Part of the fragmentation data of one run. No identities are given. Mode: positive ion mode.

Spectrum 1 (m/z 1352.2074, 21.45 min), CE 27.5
major (>25%)	96.8229 976.4119 1350.6147

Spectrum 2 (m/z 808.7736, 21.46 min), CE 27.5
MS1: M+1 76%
major (>25%)	91.9500 519.4891 537.4921 686.3744
moderate (5-25%)	191.9536 319.1366

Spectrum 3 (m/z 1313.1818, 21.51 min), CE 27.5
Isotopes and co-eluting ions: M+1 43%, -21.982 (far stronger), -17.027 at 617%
major (>25%)	91.9518 369.3518
moderate (5-25%)	161.1326 217.7460 244.9731 378.3676 442.9436 517.6121 682.9933 861.5978

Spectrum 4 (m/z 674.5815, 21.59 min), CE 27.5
major (>25%)	91.9485 304.2332 305.2367 674.5882
moderate (5-25%)	91.0889 91.9547 158.0018 303.2289 398.4149 603.0281

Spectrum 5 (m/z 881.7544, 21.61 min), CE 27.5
major (>25%)	71.0859 81.0702 83.0857 91.9484 91.9544 95.0859 97.1016 271.7043 538.0809 881.7533

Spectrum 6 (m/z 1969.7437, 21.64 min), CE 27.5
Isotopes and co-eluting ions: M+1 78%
major (>25%)	303.2301 671.5761
moderate (5-25%)	369.3526 672.5794 697.5909
minor (<5%)	304.2343 329.2468 370.3562 698.5977

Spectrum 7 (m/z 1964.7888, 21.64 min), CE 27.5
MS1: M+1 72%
major (>25%)	369.3526
moderate (5-25%)	135.1171 147.1174 161.1331 175.1486 243.2116 370.3556
minor (<5%)	149.1325 189.1640 215.1796

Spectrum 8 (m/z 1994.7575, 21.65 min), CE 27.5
major (>25%)	329.2454 671.5749 697.5917 698.5949
moderate (5-25%)	303.2300 369.3513 672.5807
minor (<5%)	370.3558 696.5723 697.7149

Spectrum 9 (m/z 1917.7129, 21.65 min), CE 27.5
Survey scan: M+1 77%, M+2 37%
major (>25%)	303.2304 671.5759 672.5804
minor (<5%)	285.1143 304.2354 369.3540 404.7132 937.1781 1055.3621 1177.6370

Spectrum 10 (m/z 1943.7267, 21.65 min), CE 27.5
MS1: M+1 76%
major (>25%)	303.2303 671.5762 672.5797 697.5912
moderate (5-25%)	329.2455 369.3531 671.6862 698.5950
minor (<5%)	304.2335 1858.3219

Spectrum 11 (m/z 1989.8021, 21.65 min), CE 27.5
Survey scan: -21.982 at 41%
major (>25%)	369.3524
moderate (5-25%)	147.1171 161.1329 175.1479 243.2121 370.3559
minor (<5%)	189.1639 203.1799 215.1804 233.2271

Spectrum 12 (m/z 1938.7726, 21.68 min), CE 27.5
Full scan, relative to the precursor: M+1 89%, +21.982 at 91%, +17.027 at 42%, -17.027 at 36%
major (>25%)	369.3521
moderate (5-25%)	135.1877 147.1167 161.1324 241.3417 485.3004 750.6324 955.8663 1259.9484 1776.2310

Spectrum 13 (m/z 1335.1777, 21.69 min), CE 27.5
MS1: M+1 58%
major (>25%)	303.2309 304.2339 329.2442 671.5772 672.5767 685.5910 686.5960 697.5884 698.5905
moderate (5-25%)	330.2500

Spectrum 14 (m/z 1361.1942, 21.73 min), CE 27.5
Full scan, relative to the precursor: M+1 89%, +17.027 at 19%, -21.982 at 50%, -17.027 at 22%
major (>25%)	119.8535 261.7149 329.2453 618.5901 644.0345 697.5861 698.5900 745.0497 853.4228 881.8482

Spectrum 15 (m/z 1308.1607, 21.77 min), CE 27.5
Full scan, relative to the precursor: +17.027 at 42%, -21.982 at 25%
major (>25%)	91.9511 303.2312 329.2456 671.5740 697.5892
moderate (5-25%)	129.1538 489.4141 883.7655 957.5272

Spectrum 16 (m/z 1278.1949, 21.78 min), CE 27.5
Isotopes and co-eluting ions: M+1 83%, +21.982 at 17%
major (>25%)	91.9485 91.9545 124.8615 360.3495 369.3518 370.3554 392.7791 449.8457 568.3382 744.8052

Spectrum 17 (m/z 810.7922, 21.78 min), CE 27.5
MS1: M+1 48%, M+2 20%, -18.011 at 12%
major (>25%)	57.0703 91.9519 184.0732 413.1265

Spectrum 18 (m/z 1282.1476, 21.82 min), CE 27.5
major (>25%)	91.9492
moderate (5-25%)	96.9964 189.7897 1232.3358

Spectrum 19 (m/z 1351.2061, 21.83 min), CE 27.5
major (>25%)	147.1171 152.9578 161.1325 369.3517 370.3546 699.5975 700.6059 901.1949

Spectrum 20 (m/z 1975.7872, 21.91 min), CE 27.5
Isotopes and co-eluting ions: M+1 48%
major (>25%)	305.2459 673.5916
moderate (5-25%)	369.3517 370.3544 674.5951
minor (<5%)	147.1174 161.1321 306.2483 371.3583

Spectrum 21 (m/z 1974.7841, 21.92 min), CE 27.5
major (>25%)	305.2460 369.3524 370.3559 673.5915
moderate (5-25%)	161.1328 371.3585
minor (<5%)	147.1167 175.1484 243.2115 674.5925

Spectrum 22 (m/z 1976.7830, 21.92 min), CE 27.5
major (>25%)	305.2459 369.3526 673.5919 674.5947
moderate (5-25%)	147.1173 161.1332 175.1486 243.2108 306.2498 370.3563

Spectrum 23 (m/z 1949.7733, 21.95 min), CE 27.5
major (>25%)	305.2458 673.5915 674.5952
moderate (5-25%)	369.3528
minor (<5%)	147.1166 161.1328 279.2303 306.2486 370.3559 647.5754

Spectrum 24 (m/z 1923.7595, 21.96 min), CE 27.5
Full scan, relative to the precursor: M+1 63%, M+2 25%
major (>25%)	305.2460 673.5917 674.5949
moderate (5-25%)	279.2301 369.3527 370.3551 647.5761 648.5799
minor (<5%)	147.1168 306.2505

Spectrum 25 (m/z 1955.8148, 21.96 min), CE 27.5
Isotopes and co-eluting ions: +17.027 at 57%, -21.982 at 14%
major (>25%)	305.2464 312.2899 673.5923 674.5944 680.6357
moderate (5-25%)	369.3533 370.3568 647.5790 679.6241 681.6380

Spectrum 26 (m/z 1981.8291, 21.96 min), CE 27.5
major (>25%)	305.2460 673.5912 680.6339
moderate (5-25%)	312.2906 369.3544 370.3573 674.5969 681.6389
minor (<5%)	329.5583 407.1960

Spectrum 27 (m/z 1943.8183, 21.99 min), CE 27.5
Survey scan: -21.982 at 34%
major (>25%)	369.3528
moderate (5-25%)	135.1173 147.1174 161.1331 175.1487 243.2114 370.3560
minor (<5%)	149.1331 189.1648 203.1802

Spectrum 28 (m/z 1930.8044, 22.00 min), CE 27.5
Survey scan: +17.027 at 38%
major (>25%)	312.2895 680.6364 681.6397
moderate (5-25%)	279.2306 369.3533 370.3549 647.5753 648.5800 679.6323 1775.4722

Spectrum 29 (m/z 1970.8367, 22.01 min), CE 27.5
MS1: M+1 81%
major (>25%)	369.3526
moderate (5-25%)	147.1174 149.1328 161.1323 243.2119 370.3561 680.6329 687.6052 991.9744 1426.6622

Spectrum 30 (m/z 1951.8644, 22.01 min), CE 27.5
major (>25%)	369.3527 370.3552 673.5929 674.5956 675.5984
moderate (5-25%)	135.1165 147.1168 161.1324 305.2456 306.2498

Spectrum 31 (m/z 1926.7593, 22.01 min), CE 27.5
major (>25%)	369.3527 370.3553 673.5907 674.5959 675.6003
moderate (5-25%)	147.1167 279.2308 305.2448 647.5790 676.6065

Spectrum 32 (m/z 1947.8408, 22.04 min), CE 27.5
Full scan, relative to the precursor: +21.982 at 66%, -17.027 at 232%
major (>25%)	369.3529 370.3554
moderate (5-25%)	147.1172 161.1332 175.1492 371.3619 526.2396 546.0759 671.5729 1577.8534

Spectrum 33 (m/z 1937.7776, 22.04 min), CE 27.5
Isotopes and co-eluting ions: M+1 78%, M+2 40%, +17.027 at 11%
major (>25%)	305.2466 647.5789 673.5906 687.6085
moderate (5-25%)	247.5491 279.2308 306.2500 674.5999 688.6114 1647.3750

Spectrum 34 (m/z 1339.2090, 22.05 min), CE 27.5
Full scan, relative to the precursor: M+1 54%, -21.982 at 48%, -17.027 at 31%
major (>25%)	129.0761 161.9748 305.2451 445.3413 687.5895 759.3170

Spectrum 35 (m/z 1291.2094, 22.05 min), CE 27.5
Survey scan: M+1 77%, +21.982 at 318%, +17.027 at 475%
major (>25%)	91.9545 161.1333 369.3528
moderate (5-25%)	91.9488 247.2424 451.9528 455.5399 943.4306

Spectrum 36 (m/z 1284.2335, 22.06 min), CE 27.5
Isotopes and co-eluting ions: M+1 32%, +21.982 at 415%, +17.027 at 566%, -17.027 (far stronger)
major (>25%)	91.9496 369.3531 370.3569
moderate (5-25%)	121.9740 147.1595 288.8730 378.8932 461.1224 938.6957 1136.5023

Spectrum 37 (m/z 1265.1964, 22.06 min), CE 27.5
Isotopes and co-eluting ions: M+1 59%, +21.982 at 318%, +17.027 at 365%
major (>25%)	91.9476 91.9538 174.0092 323.9231 369.3540 549.0064

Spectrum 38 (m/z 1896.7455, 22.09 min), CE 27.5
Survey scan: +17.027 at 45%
major (>25%)	279.2306 647.5765 648.5831
moderate (5-25%)	175.4863 369.3530 415.3511 777.6855 852.0469 1132.3998 1390.9432

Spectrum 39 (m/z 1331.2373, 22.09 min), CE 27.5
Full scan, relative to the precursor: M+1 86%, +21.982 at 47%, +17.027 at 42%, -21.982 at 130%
major (>25%)	91.9529 673.5891 680.6317
moderate (5-25%)	305.2447 561.5521

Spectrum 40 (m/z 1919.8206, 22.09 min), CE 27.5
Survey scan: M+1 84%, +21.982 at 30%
major (>25%)	369.3530 370.3574
moderate (5-25%)	161.1331 245.8266 488.2367 599.8743 685.6226 812.7318 1584.9504 1637.8276

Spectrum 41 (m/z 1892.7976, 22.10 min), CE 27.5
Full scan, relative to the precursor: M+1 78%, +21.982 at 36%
major (>25%)	210.7918 369.3544 414.3902 493.7651 548.6867 697.4585 726.8441 1579.1582 1867.5273 1868.1302

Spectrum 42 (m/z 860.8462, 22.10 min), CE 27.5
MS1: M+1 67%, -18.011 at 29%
major (>25%)	69.0700 71.0857 83.0855 85.1012 87.8861 91.9500 97.1017 123.1183 517.6140

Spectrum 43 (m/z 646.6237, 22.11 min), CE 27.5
major (>25%)	69.0705 72.0613 83.0861 91.9501 97.1020 123.1619 253.8563 322.6997 379.4446 624.3589

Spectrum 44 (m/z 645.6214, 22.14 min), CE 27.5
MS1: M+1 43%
major (>25%)	57.0704 69.0703 71.0860 83.0859 85.1013 91.9488 91.9540 97.1017 340.3564 551.3179

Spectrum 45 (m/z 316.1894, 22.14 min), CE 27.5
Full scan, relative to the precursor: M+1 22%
major (>25%)	316.1898
moderate (5-25%)	91.9536 210.2379 244.1438 260.1261
minor (<5%)	52.0405 53.0737 68.9202 77.0644

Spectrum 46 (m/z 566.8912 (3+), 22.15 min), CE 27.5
major (>25%)	156.3825 162.8645 168.8761 226.9518 271.6855 387.2331 421.3648 559.3022 926.0142 1026.5250

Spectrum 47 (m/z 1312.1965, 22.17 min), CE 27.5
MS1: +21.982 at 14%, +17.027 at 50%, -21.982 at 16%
major (>25%)	91.9504 673.5892
moderate (5-25%)	99.0317 184.0556 289.2439 305.2447 531.0677

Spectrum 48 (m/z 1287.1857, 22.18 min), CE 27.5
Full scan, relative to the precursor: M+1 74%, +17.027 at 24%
major (>25%)	91.9524 1131.9410 1132.2159
moderate (5-25%)	183.1349 228.2198 527.9841

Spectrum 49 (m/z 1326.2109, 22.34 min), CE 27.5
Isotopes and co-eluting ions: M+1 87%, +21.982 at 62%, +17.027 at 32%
major (>25%)	91.9512 369.3535 370.3553 673.5873
moderate (5-25%)	135.1172 305.2472 371.3639 396.1709 678.2679 800.8990

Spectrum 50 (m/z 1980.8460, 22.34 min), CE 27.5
major (>25%)	307.2612 675.6093 676.6113
moderate (5-25%)	369.3536 370.3535 506.2785 673.5882 716.6374 819.0713 1838.0728

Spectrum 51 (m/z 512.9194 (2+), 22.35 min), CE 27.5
major (>25%)	71.7593 91.9510 110.2943 425.7532 479.0367

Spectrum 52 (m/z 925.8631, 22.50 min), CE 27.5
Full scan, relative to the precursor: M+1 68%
major (>25%)	91.9520 925.8601
moderate (5-25%)	83.0856 102.8726 137.0096
minor (<5%)	69.9929 79.8954

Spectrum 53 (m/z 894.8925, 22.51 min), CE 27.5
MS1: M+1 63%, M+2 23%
major (>25%)	85.1014 91.9488 91.9549 111.8458 587.9086 735.3873 845.1216

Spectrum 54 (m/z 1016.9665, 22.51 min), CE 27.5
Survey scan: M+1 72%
major (>25%)	81.0704 83.0857 91.9526 95.0858 159.1607 219.0139 222.1841 282.0147 717.6700 811.2094

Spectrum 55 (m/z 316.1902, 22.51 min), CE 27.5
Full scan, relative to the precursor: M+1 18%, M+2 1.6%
major (>25%)	316.1893
moderate (5-25%)	91.9515 256.2649
minor (<5%)	51.9200 85.1008 95.0340 101.9532 199.9264 260.1275

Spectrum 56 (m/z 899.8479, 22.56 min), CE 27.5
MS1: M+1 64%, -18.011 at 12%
major (>25%)	91.9524 899.8387
moderate (5-25%)	71.0855 292.1054 447.8479 460.0877 476.9713 719.0095 776.2481

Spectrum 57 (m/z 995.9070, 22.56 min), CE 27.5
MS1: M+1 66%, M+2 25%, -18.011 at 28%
major (>25%)	995.8970
moderate (5-25%)	91.9521 109.9253 182.9052 189.7928 282.8869

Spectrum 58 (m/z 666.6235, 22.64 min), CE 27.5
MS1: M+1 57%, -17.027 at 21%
major (>25%)	74.0933 91.9516 123.8669 126.0219 126.9370 158.1628 379.3664 402.6789 635.1603

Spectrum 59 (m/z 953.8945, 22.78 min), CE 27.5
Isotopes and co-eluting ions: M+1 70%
major (>25%)	91.9487 91.9547 953.8835
moderate (5-25%)	205.9591 344.8246 380.9800 425.0619 433.3360 445.9808 814.3740

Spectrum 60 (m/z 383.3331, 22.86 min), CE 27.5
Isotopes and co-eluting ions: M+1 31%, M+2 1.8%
major (>25%)	383.3320
moderate (5-25%)	81.0701 91.9506
minor (<5%)	77.9273 97.0656 125.0443

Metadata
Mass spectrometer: Thermo Q Exactive Orbitrap
Run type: pooled QC
Sample: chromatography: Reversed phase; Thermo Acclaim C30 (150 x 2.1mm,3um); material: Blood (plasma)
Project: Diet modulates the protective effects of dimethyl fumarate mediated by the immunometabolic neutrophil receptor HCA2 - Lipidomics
